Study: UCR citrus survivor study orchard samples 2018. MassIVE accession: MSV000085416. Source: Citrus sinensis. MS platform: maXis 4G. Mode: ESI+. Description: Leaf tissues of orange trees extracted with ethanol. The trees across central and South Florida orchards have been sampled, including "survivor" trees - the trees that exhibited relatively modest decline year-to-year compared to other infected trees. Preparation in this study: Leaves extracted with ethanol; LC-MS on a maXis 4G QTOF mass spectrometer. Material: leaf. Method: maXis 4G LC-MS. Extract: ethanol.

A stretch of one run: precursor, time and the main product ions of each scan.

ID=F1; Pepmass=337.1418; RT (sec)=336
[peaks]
    141.021 ... 0.03
    153.030 ... 0.03
    175.148 ... 0.03
    185.018 ... 0.04
    191.183 ... 0.03
    201.055 ... 0.04
    217.050 ... 0.03
    229.090 ... 0.03
    258.971 ... 0.04
    271.060 ... 0.03
    277.169 ... 0.03
    316.103 ... 0.04
    319.152 ... 0.05
    337.142 ... 1.00

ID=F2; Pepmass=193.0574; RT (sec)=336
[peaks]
    78.887 ... 0.23
    131.025 ... 0.14
    135.042 ... 0.70
    141.070 ... 0.20
    143.035 ... 0.15
    152.033 ... 0.48
    161.038 ... 1.00
    163.063 ... 0.16
    169.949 ... 0.13
    170.041 ... 0.81
    178.059 ... 0.14
    179.045 ... 0.66
    181.090 ... 0.22
    189.058 ... 0.15

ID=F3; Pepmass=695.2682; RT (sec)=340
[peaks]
    119.084 ... 0.03
    215.027 ... 0.04
    323.147 ... 1.00
    324.155 ... 0.11
    355.150 ... 0.07
    365.063 ... 0.19
    367.151 ... 0.13
    380.085 ... 0.04
    393.101 ... 0.06
    395.112 ... 0.53
    396.113 ... 0.07
    437.186 ... 0.03
    441.187 ... 0.03
    649.362 ... 0.03

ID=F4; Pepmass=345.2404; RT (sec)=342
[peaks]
    81.031 ... 1.00
    81.068 ... 0.25
    107.089 ... 0.13
    123.048 ... 0.13
    125.058 ... 0.28
    163.082 ... 0.15
    179.148 ... 0.12
    193.050 ... 0.42
    241.136 ... 0.14
    243.024 ... 0.15
    243.061 ... 0.16
    243.170 ... 0.77
    244.175 ... 0.16
    305.180 ... 0.19

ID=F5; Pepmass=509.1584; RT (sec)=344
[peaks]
    163.039 ... 0.08
    251.070 ... 0.58
    252.067 ... 0.05
    253.077 ... 0.05
    265.087 ... 0.21
    269.080 ... 0.09
    281.078 ... 1.00
    282.084 ... 0.22
    283.095 ... 0.05
    285.045 ... 0.03
    293.109 ... 0.04
    299.089 ... 0.19
    395.157 ... 0.05
    507.276 ... 0.06

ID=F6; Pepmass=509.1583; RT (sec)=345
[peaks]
    189.058 ... 0.03
    229.086 ... 0.06
    239.056 ... 0.03
    251.068 ... 0.41
    252.074 ... 0.06
    265.084 ... 0.20
    267.102 ... 0.03
    269.080 ... 0.06
    281.079 ... 1.00
    282.082 ... 0.15
    293.103 ... 0.06
    299.088 ... 0.15
    300.095 ... 0.04
    401.127 ... 0.03

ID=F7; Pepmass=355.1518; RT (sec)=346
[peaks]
    95.087 ... 0.08
    142.100 ... 0.06
    154.132 ... 0.06
    172.032 ... 0.06
    196.111 ... 0.08
    209.084 ... 0.06
    216.085 ... 0.07
    229.084 ... 0.08
    253.046 ... 0.10
    306.019 ... 0.06
    331.046 ... 0.08
    332.051 ... 0.08
    349.063 ... 0.11
    355.152 ... 1.00

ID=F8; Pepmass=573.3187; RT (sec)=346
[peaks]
    81.030 ... 0.29
    125.058 ... 0.24
    231.062 ... 0.10
    243.173 ... 0.74
    244.176 ... 0.11
    270.089 ... 0.11
    324.092 ... 0.12
    345.241 ... 1.00
    346.238 ... 0.25
    349.140 ... 0.63
    350.145 ... 0.27
    361.062 ... 0.17
    449.201 ... 0.11
    571.292 ... 0.12

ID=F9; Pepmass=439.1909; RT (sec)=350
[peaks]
    116.069 ... 0.16
    123.043 ... 0.20
    157.040 ... 0.23
    165.017 ... 0.37
    198.130 ... 0.30
    240.166 ... 0.14
    278.124 ... 0.15
    291.041 ... 0.14
    293.115 ... 0.16
    333.087 ... 0.14
    358.165 ... 0.88
    406.169 ... 0.14
    435.132 ... 0.14
    439.190 ... 1.00

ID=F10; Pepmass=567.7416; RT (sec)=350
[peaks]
    130.067 ... 0.22
    136.077 ... 0.04
    229.084 ... 0.06
    281.080 ... 0.08
    308.165 ... 0.05
    323.063 ... 0.06
    323.150 ... 0.29
    337.134 ... 0.04
    439.193 ... 0.04
    440.143 ... 0.04
    474.697 ... 0.04
    503.211 ... 0.08
    503.710 ... 0.06
    567.741 ... 1.00

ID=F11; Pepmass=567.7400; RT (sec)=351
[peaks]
    130.065 ... 0.16
    131.069 ... 0.02
    229.084 ... 0.02
    240.074 ... 0.03
    281.077 ... 0.03
    308.169 ... 0.05
    321.067 ... 0.02
    323.147 ... 0.21
    460.693 ... 0.03
    475.211 ... 0.03
    502.206 ... 0.03
    503.704 ... 0.03
    504.214 ... 0.03
    567.740 ... 1.00

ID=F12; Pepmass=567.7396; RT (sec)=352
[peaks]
    130.065 ... 0.19
    131.069 ... 0.03
    229.088 ... 0.02
    247.081 ... 0.01
    323.149 ... 0.09
    324.152 ... 0.03
    461.196 ... 0.01
    474.696 ... 0.02
    503.208 ... 0.03
    503.724 ... 0.02
    553.741 ... 0.03
    554.230 ... 0.02
    561.762 ... 0.01
    567.740 ... 1.00

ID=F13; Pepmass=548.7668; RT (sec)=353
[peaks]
    159.092 ... 0.87
    170.058 ... 0.33
    183.148 ... 0.34
    211.145 ... 0.40
    229.082 ... 0.41
    321.149 ... 0.26
    323.151 ... 1.00
    324.154 ... 0.18
    337.064 ... 0.18
    381.051 ... 0.16
    397.222 ... 0.39
    398.224 ... 0.18
    412.197 ... 0.23
    535.267 ... 0.44

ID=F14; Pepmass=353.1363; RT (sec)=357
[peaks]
    107.080 ... 0.11
    149.130 ... 0.11
    163.037 ... 0.16
    193.128 ... 0.13
    201.014 ... 0.11
    203.046 ... 0.12
    229.086 ... 0.19
    238.129 ... 0.10
    280.205 ... 0.17
    321.113 ... 1.00
    322.106 ... 0.28
    349.056 ... 0.37
    351.188 ... 0.18
    353.133 ... 0.42

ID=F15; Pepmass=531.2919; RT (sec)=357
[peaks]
    178.058 ... 0.07
    204.186 ... 0.07
    223.092 ... 0.08
    229.081 ... 0.07
    259.093 ... 0.19
    287.018 ... 0.13
    293.099 ... 0.07
    340.951 ... 0.07
    367.246 ... 0.26
    382.113 ... 0.07
    405.119 ... 0.07
    419.150 ... 0.07
    511.686 ... 0.07
    531.294 ... 1.00

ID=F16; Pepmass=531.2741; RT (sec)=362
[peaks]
    91.053 ... 0.02
    119.085 ... 1.00
    120.088 ... 0.10
    133.065 ... 0.13
    135.080 ... 0.04
    263.128 ... 0.10
    397.203 ... 0.04
    398.207 ... 0.02
    411.185 ... 0.03
    531.275 ... 0.10

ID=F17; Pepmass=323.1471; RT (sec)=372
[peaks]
    153.072 ... 0.02
    183.083 ... 0.02
    227.068 ... 0.02
    237.093 ... 0.02
    238.087 ... 0.02
    239.071 ... 0.03
    241.048 ... 0.03
    271.100 ... 0.03
    281.079 ... 0.25
    282.073 ... 0.02
    290.082 ... 0.02
    297.114 ... 0.03
    299.090 ... 0.02
    323.147 ... 1.00

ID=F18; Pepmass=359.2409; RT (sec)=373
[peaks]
    94.078 ... 0.03
    132.099 ... 0.04
    133.063 ... 0.08
    141.089 ... 0.03
    145.096 ... 0.03
    219.078 ... 0.04
    232.040 ... 0.03
    242.083 ... 0.06
    259.147 ... 0.03
    281.054 ... 0.03
    316.126 ... 0.03
    335.183 ... 0.04
    339.291 ... 0.03
    359.241 ... 1.00

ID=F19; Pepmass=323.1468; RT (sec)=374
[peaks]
    137.066 ... 0.02
    159.042 ... 0.02
    213.056 ... 0.02
    227.067 ... 0.02
    239.071 ... 0.02
    255.058 ... 0.02
    271.103 ... 0.02
    281.077 ... 0.16
    282.091 ... 0.02
    285.041 ... 0.01
    290.083 ... 0.02
    299.088 ... 0.10
    303.036 ... 0.02
    323.146 ... 1.00

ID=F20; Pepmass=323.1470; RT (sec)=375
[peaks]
    147.117 ... 0.02
    176.104 ... 0.02
    183.075 ... 0.02
    225.091 ... 0.02
    241.045 ... 0.02
    271.099 ... 0.02
    271.773 ... 0.02
    281.080 ... 0.35
    282.083 ... 0.04
    285.114 ... 0.02
    290.079 ... 0.02
    294.076 ... 0.02
    299.087 ... 0.04
    323.147 ... 1.00

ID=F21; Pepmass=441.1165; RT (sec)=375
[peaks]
    137.057 ... 0.07
    167.980 ... 0.09
    172.908 ... 0.07
    177.056 ... 0.06
    185.122 ... 0.09
    197.087 ... 0.08
    225.011 ... 0.06
    229.087 ... 0.08
    321.057 ... 0.06
    337.120 ... 0.07
    380.211 ... 0.07
    403.190 ... 0.06
    439.210 ... 0.13
    441.118 ... 1.00

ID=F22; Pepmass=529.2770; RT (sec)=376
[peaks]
    95.084 ... 0.06
    116.072 ... 0.06
    229.085 ... 0.05
    232.106 ... 0.04
    271.122 ... 0.05
    282.083 ... 0.05
    288.081 ... 0.05
    290.185 ... 0.05
    299.087 ... 0.05
    301.091 ... 0.06
    365.228 ... 0.26
    366.228 ... 0.10
    415.875 ... 0.06
    529.280 ... 1.00

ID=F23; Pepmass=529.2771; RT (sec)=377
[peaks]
    133.066 ... 0.05
    135.080 ... 0.05
    164.150 ... 0.04
    181.058 ... 0.07
    205.140 ... 0.05
    229.087 ... 0.06
    259.096 ... 0.06
    281.082 ... 0.06
    297.093 ... 0.05
    340.140 ... 0.04
    365.232 ... 0.20
    366.236 ... 0.07
    440.175 ... 0.05
    529.280 ... 1.00

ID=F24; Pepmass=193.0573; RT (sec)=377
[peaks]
    124.990 ... 0.20
    134.017 ... 0.19
    135.041 ... 0.27
    143.026 ... 0.41
    152.033 ... 0.43
    161.036 ... 0.87
    164.045 ... 0.21
    170.044 ... 1.00
    175.110 ... 0.28
    179.046 ... 0.98
    182.045 ... 0.30
    184.060 ... 0.31
    187.061 ... 0.21
    189.042 ... 0.33

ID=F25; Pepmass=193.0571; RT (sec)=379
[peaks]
    124.036 ... 0.38
    127.077 ... 0.16
    128.060 ... 0.19
    133.040 ... 0.23
    135.046 ... 0.38
    152.032 ... 0.40
    157.103 ... 0.17
    161.036 ... 0.76
    161.061 ... 0.16
    165.052 ... 0.18
    169.051 ... 0.21
    182.045 ... 0.18
    191.106 ... 0.20
    193.058 ... 1.00

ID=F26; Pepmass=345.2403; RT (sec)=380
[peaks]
    81.030 ... 0.46
    93.062 ... 0.18
    125.057 ... 0.36
    135.077 ... 0.16
    147.118 ... 0.17
    243.171 ... 1.00
    244.180 ... 0.20
    262.194 ... 0.16
    264.963 ... 0.21
    283.958 ... 0.17
    301.068 ... 0.17
    333.025 ... 0.17
    343.135 ... 0.16
    345.243 ... 0.75

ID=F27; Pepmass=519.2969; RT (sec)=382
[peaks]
    121.104 ... 0.10
    145.029 ... 0.15
    177.055 ... 0.58
    184.073 ... 1.00
    195.064 ... 0.28
    229.084 ... 0.11
    243.103 ... 0.14
    259.095 ... 0.50
    260.100 ... 0.15
    263.235 ... 0.13
    265.084 ... 0.65
    325.241 ... 0.14
    326.247 ... 0.15
    519.294 ... 0.33

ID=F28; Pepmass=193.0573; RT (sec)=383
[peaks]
    98.976 ... 0.20
    120.023 ... 0.22
    134.019 ... 0.22
    135.043 ... 0.62
    136.031 ... 0.31
    151.050 ... 0.17
    152.033 ... 0.52
    161.035 ... 0.83
    170.042 ... 1.00
    171.055 ... 0.22
    176.031 ... 0.18
    177.043 ... 0.29
    178.029 ... 0.21
    185.055 ... 0.22

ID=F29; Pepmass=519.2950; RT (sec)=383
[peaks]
    177.055 ... 0.92
    178.064 ... 0.24
    184.071 ... 0.46
    195.066 ... 0.34
    196.067 ... 0.19
    215.181 ... 0.60
    229.089 ... 0.16
    235.201 ... 0.25
    243.103 ... 0.18
    259.095 ... 1.00
    265.085 ... 0.77
    281.076 ... 0.23
    325.233 ... 0.66
    519.294 ... 0.46

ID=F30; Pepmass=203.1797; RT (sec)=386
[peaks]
    95.083 ... 0.21
    121.104 ... 0.13
    133.100 ... 0.32
    147.113 ... 0.17
    160.012 ... 0.14
    161.035 ... 0.22
    161.130 ... 0.21
    177.041 ... 0.13
    177.057 ... 0.14
    178.173 ... 0.17
    180.068 ... 0.14
    186.043 ... 0.14
    201.079 ... 0.16
    203.183 ... 1.00
